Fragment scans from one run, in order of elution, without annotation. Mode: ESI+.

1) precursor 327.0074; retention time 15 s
59.0615:26,77.0374:8,88.1096:7,98.9810:100,151.0492:6
152.0556:31,153.0645:25,168.0502:14,174.9851:70,204.9335:4
215.0176:45,228.0825:16,229.0912:9,233.0277:24,250.9906:70
251.0373:31,266.9725:5,267.0472:4,309.1650:7,310.1639:6
310.1922:5,310.2217:8

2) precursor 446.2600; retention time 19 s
89.0571:6,103.0357:10,133.0815:12,147.0598:6,177.0365:42
177.1059:8,179.0327:53,181.0303:9,230.0394:6,232.0344:17
235.1096:7,279.1346:7,283.0371:10,285.0368:32,287.0327:21
338.0381:29,340.0365:43,383.2148:8,391.0400:6,393.0344:6
411.2109:7,429.2185:100

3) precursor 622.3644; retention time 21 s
112.8958:66,114.8939:42,244.7854:22,262.7561:24,268.8307:45
270.8274:44,292.8756:60,294.8715:35,318.7177:21,320.7122:22
336.6883:15,338.6880:21,340.6801:14,426.7661:31,442.7385:28
466.7841:16,472.5697:38,474.5710:16,482.7209:21,514.5619:25
522.7475:15,524.7377:100

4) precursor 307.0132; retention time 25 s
112.8958:3,114.8927:1,136.9384:2,150.9773:1,166.9499:4
167.0849:2,188.0699:1,208.9614:1,208.9786:3,209.0575:1
222.9936:1,225.0437:1,225.0851:2,247.0077:2,247.0783:1
247.1180:1,249.0890:1,289.1924:1,290.1045:1,307.0125:100

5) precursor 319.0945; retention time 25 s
94.9300:1,122.9250:1,136.9402:12,138.9378:22,218.9422:6
220.9014:1,220.9414:11,233.0356:1,234.9176:1,236.9139:6
237.0191:1,274.9095:1,319.0942:100

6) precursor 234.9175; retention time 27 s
136.9413:100,234.9185:22

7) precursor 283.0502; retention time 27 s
91.0560:1,102.9659:1,114.9613:3,119.0511:1,135.0794:1
136.0884:2,136.9378:1,137.1012:1,148.0775:1,171.0207:1
171.0290:1,181.0878:2,181.9768:1,201.0894:1,207.0201:1
207.0556:1,223.1111:1,223.1744:1,227.0825:1,265.1880:2
266.1772:1,283.0504:100

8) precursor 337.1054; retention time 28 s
96.9264:2,112.8945:2,114.8925:2,136.9385:2,138.9365:4
178.8691:2,236.9149:3,238.9073:1,238.9212:2,239.1111:2
254.1583:2,254.9840:3,255.0632:2,255.0843:5,255.1307:4
277.1184:2,278.9493:2,279.0378:1,279.0898:4,292.8920:2
301.2108:4,337.1059:100

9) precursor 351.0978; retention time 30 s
112.8969:5,136.9410:3,186.9966:3,197.0760:1,252.9182:3
253.1010:1,253.1225:4,268.8307:2,268.9953:3,269.0280:2
269.0779:6,269.1172:5,291.0424:3,291.0733:7,291.1083:2
310.1367:2,316.1898:1,317.0651:2,333.2284:2,333.2498:2
334.1178:2,351.1004:100

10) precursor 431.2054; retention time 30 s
119.0829:10,133.0651:98,136.9409:10,151.0762:6,234.9165:12
266.1475:10,267.0734:19,279.1208:27,283.0480:6,297.1303:100
332.8889:6,333.1039:11,333.1630:8,349.0879:7,349.1862:6
357.0714:7,370.9979:11,371.0841:7,371.1454:9,413.1985:11
414.1509:6,414.1908:10

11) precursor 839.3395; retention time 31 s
425.1351:44,453.1655:100,839.3380:12

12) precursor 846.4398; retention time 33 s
119.0856:14,135.0806:6,281.1380:13,295.1173:4,397.2006:4
415.2095:100,432.2362:55,846.4379:20

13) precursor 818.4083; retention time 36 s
119.0851:10,135.0802:3,281.1382:5,387.1808:25,404.2066:15
415.2109:100,432.2372:55,818.4123:33

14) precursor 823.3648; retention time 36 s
409.1584:22,437.1924:100,453.1680:10,823.3643:40

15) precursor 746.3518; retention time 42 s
119.0850:13,135.0799:3,281.1370:5,315.1211:3,332.1478:4
415.2099:100,432.2358:58,453.1669:2,746.3490:10

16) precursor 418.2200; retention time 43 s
107.0868:2,108.0878:2,119.0851:39,120.0890:38,121.0923:13
122.0948:2,133.0638:5,135.0768:4,136.0823:4,137.0863:2
233.1158:2,249.1135:3,267.1204:3,282.1438:2,283.1410:2
284.1452:3,383.2278:2,383.2724:2,400.2176:1,401.3348:2
403.2006:2,418.2193:100

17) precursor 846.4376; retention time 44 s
119.0852:11,135.0803:4,281.1379:10,295.1174:3,397.2010:3
415.2096:100,432.2363:35,846.4384:13

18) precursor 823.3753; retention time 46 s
409.1717:20,437.1932:100,453.1685:4,454.1685:2,455.1685:5
823.3779:56

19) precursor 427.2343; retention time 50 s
59.0636:25,119.0830:1,197.1271:1,283.1740:2,284.1838:1
373.3166:1,391.3142:1,391.3328:1,392.2833:1,409.3276:2
410.3225:5,427.2364:100

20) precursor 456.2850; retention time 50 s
59.0628:57,60.0669:4,88.0756:3,88.1134:100,119.0847:11
156.1382:9,177.1212:5,279.2292:8,289.2160:4,303.2292:4
305.2444:7,321.2366:3,337.2062:3,361.3123:4,367.2964:5
375.3240:21,385.3094:28,397.1975:4,403.3195:62,421.3283:80
439.2495:7,439.3384:69

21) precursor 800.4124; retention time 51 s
119.0851:9,135.0802:2,281.1375:5,313.1193:6,369.1802:36
386.2074:22,397.2023:3,399.1964:3,415.2106:100,416.2220:2
432.2373:35,800.4113:34

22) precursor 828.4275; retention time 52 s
119.0853:18,247.1346:2,263.1274:19,281.1375:3,397.2001:99
414.2264:100,415.2099:52,432.2365:26,460.2652:5,828.4305:39

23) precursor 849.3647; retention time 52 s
415.2129:3,416.2126:8,417.2157:8,418.2154:4,433.2417:2
434.2462:2,435.1565:100,435.2415:2,437.1905:22,453.1660:22
849.3682:26

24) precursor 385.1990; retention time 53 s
105.0720:3,133.0652:100,171.1127:3,233.1203:3,235.1311:3
251.1275:54,325.1715:3,332.2644:3,339.1935:2,367.1974:2
385.2004:13

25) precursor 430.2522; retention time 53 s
88.0764:3,88.1139:51,111.0436:2,115.0779:5,119.0865:6
133.0651:68,133.1008:2,135.0775:3,151.0706:2,189.1600:3
251.1273:34,263.1305:13,279.1232:34,281.2466:2,359.2857:2
370.1932:3,385.1987:4,395.1888:9,395.3123:4,412.3080:2
413.1974:68,430.2556:100

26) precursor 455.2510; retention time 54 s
59.0641:36,402.3015:1,420.3177:1,453.7083:1,455.2523:100

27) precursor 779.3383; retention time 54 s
365.1363:51,365.2109:3,381.1109:2,436.1643:2,437.1934:100
779.3400:27

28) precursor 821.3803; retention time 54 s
407.1830:78,423.1537:4,437.1932:100,453.1665:29,479.2415:11
821.3804:65

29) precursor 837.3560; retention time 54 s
405.1596:2,423.1557:62,437.1974:3,438.1965:3,439.1968:2
453.1682:100,495.2147:23,837.3643:25

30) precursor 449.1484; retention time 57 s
147.1159:2,163.0141:2,260.9897:9,337.0240:29,351.0972:2
389.3372:1,391.1617:1,393.0855:62,431.3507:4,449.1465:100

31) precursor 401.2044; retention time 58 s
59.0639:55,88.0786:4,88.1139:52,89.1169:19,119.0869:3
133.0648:12,134.0678:10,159.1149:5,160.1244:3,187.1138:7
188.1174:6,233.1162:11,234.1204:20,250.1164:4,296.9510:2
335.1295:2,338.1865:4,338.9709:2,341.2132:4,345.1320:4
384.1960:6,401.2085:100

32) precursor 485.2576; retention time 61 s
59.0628:10,88.1134:25,89.1161:6,133.0846:5,173.0775:12
177.1135:7,281.2471:13,318.2608:6,327.1935:9,328.2081:8
372.3354:6,386.3452:12,390.3418:21,404.3606:60,414.3420:48
422.3689:11,431.3387:7,432.3546:76,449.3568:8,450.3625:54
467.3781:6,468.3766:100

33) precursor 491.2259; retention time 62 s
59.0634:12,59.0762:3,104.1104:9,120.0841:3,135.1110:4
146.9777:3,286.2427:4,327.2315:4,335.1177:3,341.1715:4
371.2085:5,385.3493:3,387.2566:6,431.2207:16,432.2168:52
437.3270:5,437.3440:10,455.3421:19,473.3172:3,473.3440:4
473.3662:25,491.2305:100

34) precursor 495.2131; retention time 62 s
86.0973:2,104.1088:6,105.1124:2,125.0000:3,166.0603:1
184.0721:52,185.0753:13,259.1150:1,312.2599:1,435.1587:5
477.3156:14,478.1679:1,495.2134:100

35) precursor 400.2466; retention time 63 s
88.0763:6,88.1138:100,119.0867:4,133.0646:28,159.1163:4
169.1005:2,187.1119:9,233.1169:37,249.1093:3,337.1787:7
383.1844:9,400.2452:41

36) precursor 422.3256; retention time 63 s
81.0723:2,85.0297:3,119.0880:1,144.1043:3,175.0124:2
221.0505:1,293.0334:3,349.0961:7,359.3082:2,363.2485:3
369.2757:1,386.3083:2,387.2018:5,387.2606:1,387.2873:3
387.3065:1,404.3402:3,405.1616:13,405.2844:3,405.3378:2
405.3640:2,422.3264:100

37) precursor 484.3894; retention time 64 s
88.1135:19,89.0610:4,133.0855:5,163.1458:3,177.1130:3
279.2330:2,281.2413:3,291.2359:2,319.2655:3,327.2003:16
331.2582:3,385.3438:3,389.3439:7,395.3318:6,403.3565:35
413.3409:31,421.3636:8,431.3526:68,449.3624:48,466.3907:2
467.3701:100,484.3836:98

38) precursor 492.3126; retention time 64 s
104.1105:3,184.0747:13,251.0492:3,307.0929:2,307.1064:7
313.1463:1,343.2170:1,363.1696:22,419.2346:16,421.3159:1
432.2253:4,433.2143:1,439.3343:3,439.3609:2,456.3554:4
457.3172:5,457.3519:1,474.3030:6,474.3716:2,475.2344:3
475.2924:23,492.3117:100

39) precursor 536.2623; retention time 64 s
105.0697:10,133.0646:8,205.1567:6,223.1667:19,277.2155:19
279.1209:8,281.0428:6,337.0212:6,369.2750:7,391.2799:6
393.0883:24,399.1805:20,405.2993:8,407.3099:6,449.1461:46
465.3640:20,483.3777:24,501.3933:100,519.2308:58,519.3892:7
519.4085:13,536.2605:59

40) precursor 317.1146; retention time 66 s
57.0736:4,67.0544:3,69.0730:4,134.1029:3,138.1371:3
148.1214:3,177.1366:3,190.1623:3,196.9492:3,230.2512:3
236.2422:3,246.2311:13,254.2524:4,256.9630:20,257.0746:4
264.2388:16,281.2428:4,282.2492:74,299.2023:4,299.2578:4
300.2608:41,317.1145:100

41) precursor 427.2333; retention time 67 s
59.0630:19,88.1136:4,89.1176:2,101.1085:1,115.0875:3
119.0772:1,119.0869:3,133.0635:1,185.1187:2,211.0649:1
329.1092:1,344.9885:2,365.0157:1,367.1815:1,367.2410:1
385.1650:1,391.3193:1,395.1817:2,409.3120:2,410.2105:1
410.2505:1,427.2360:100

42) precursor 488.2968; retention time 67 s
74.0975:14,119.0840:20,133.0641:9,135.0816:5,175.1471:3
187.1099:4,231.0996:6,249.1113:6,277.1071:4,281.1366:5
291.1570:3,309.1633:4,319.1528:4,337.1639:4,415.2102:49
435.3582:3,435.3823:4,453.3371:4,471.2771:13,471.3358:9
486.7738:3,488.2969:100

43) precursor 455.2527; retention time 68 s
59.0637:51,119.0842:2,337.2079:1,395.3455:1,401.3391:2
419.3534:3,437.3496:2,455.2505:100

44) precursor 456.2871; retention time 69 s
59.0629:99,60.0663:11,88.1138:29,98.0978:10,119.0846:7
156.1375:100,217.1948:7,235.2058:15,251.1997:10,253.2171:8
263.1212:12,279.2305:9,281.2092:8,375.3191:14,377.3399:6
385.3099:5,397.1996:18,398.2487:6,403.3195:33,421.3314:43
439.2532:9,439.3403:41

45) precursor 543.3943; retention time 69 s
104.1077:5,146.9807:12,184.0712:4,337.2696:3,338.2741:14
360.2611:2,437.1900:2,456.2844:16,483.2451:16,484.2479:100
520.3374:3,526.1816:17,526.3970:2,541.5967:2

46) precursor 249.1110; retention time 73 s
77.0439:4,79.0550:3,103.0520:4,105.0698:16,107.0896:6
109.0983:2,118.1239:2,132.1364:12,133.0645:100,143.0841:4
151.0771:5,204.0899:2,219.1186:3,220.1242:3,231.1040:8
234.1376:3,249.1111:37

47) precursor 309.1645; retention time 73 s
105.0738:7,131.0814:9,133.0639:100,133.0916:8,144.0930:14
151.0966:23,159.1143:23,169.1040:7,175.1188:6,179.1032:8
184.0773:12,187.1125:13,193.1216:15,201.0888:20,221.1515:17
231.1001:81,249.1090:47,267.1519:16,291.1765:7,291.2660:16
292.2610:32,309.1627:26

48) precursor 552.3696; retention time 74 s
104.1081:3,184.0723:12,476.3138:8,493.2918:2,494.3239:100
499.3771:4,517.3832:6,535.3994:5,552.3663:20

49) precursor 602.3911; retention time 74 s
104.1074:2,184.0730:11,526.3258:6,544.3392:100,602.3916:15

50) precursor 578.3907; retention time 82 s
104.1076:3,184.0732:11,502.3286:7,518.3220:2,520.3381:100
578.3917:15

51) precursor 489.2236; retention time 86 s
59.0633:21,105.0714:6,119.0473:2,119.0848:4,209.1130:2
247.0966:2,293.1078:3,301.2131:2,303.2263:2,305.2437:2
392.3448:2,416.2201:9,429.1977:2,429.3372:1,430.2291:2
436.3680:2,471.3285:1,471.3518:2,472.2772:8,472.3549:2
472.3911:6,489.2271:100

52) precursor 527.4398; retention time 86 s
59.0639:26,104.1073:8,162.9459:2,184.0723:16,240.0993:2
313.2712:2,319.1934:3,385.2744:2,386.2759:4,455.1831:3
468.2744:14,478.3405:2,492.3114:4,492.3651:2,497.7777:5
502.3193:6,510.3170:19,510.3730:2,510.3933:2,518.3229:2
525.7679:2,527.4409:100

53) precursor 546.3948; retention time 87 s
86.0981:3,104.1079:17,125.0001:4,184.0730:100,258.1108:3
363.2890:2,528.3444:42,529.3721:6,544.6055:3

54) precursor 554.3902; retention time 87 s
104.1078:2,184.0732:25,478.3286:8,496.3388:100,554.3923:15

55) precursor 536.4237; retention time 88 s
104.1078:17,164.9520:3,184.0719:3,221.1598:4,281.0535:4
369.2725:5,385.3116:3,403.3612:9,405.2974:10,419.3084:3
447.3655:5,455.3909:4,465.3720:26,476.2232:7,477.2224:87
478.3382:4,483.3836:24,501.3915:100,518.3191:3,518.3934:5
519.4039:74,536.4277:30

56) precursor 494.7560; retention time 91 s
104.1046:23,157.0941:28,184.0711:100

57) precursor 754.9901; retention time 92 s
104.1071:3,184.0717:6,459.2452:17,478.3318:5,496.3392:75
518.3212:100,519.3257:2,754.9874:28

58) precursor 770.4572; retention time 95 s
104.1084:4,184.0710:3,417.0048:1,478.3286:4,493.2299:1
496.3388:14,497.3372:2,498.3457:1,515.3085:1,518.3170:1
532.0961:1,549.2607:2,629.2161:1,710.2145:1,770.4658:100

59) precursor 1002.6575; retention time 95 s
459.2520:1,496.3389:15,518.3210:9,534.2944:1,991.6710:56
992.6688:2,1002.6570:100

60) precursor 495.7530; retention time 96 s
86.0973:4,104.1077:21,124.9993:6,166.0617:2,184.0725:100
258.1104:3,313.2730:7,419.2566:3,478.3274:45

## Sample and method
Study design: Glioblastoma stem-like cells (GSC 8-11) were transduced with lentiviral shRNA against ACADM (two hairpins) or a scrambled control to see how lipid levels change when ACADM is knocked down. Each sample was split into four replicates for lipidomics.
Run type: pooled QC
Study: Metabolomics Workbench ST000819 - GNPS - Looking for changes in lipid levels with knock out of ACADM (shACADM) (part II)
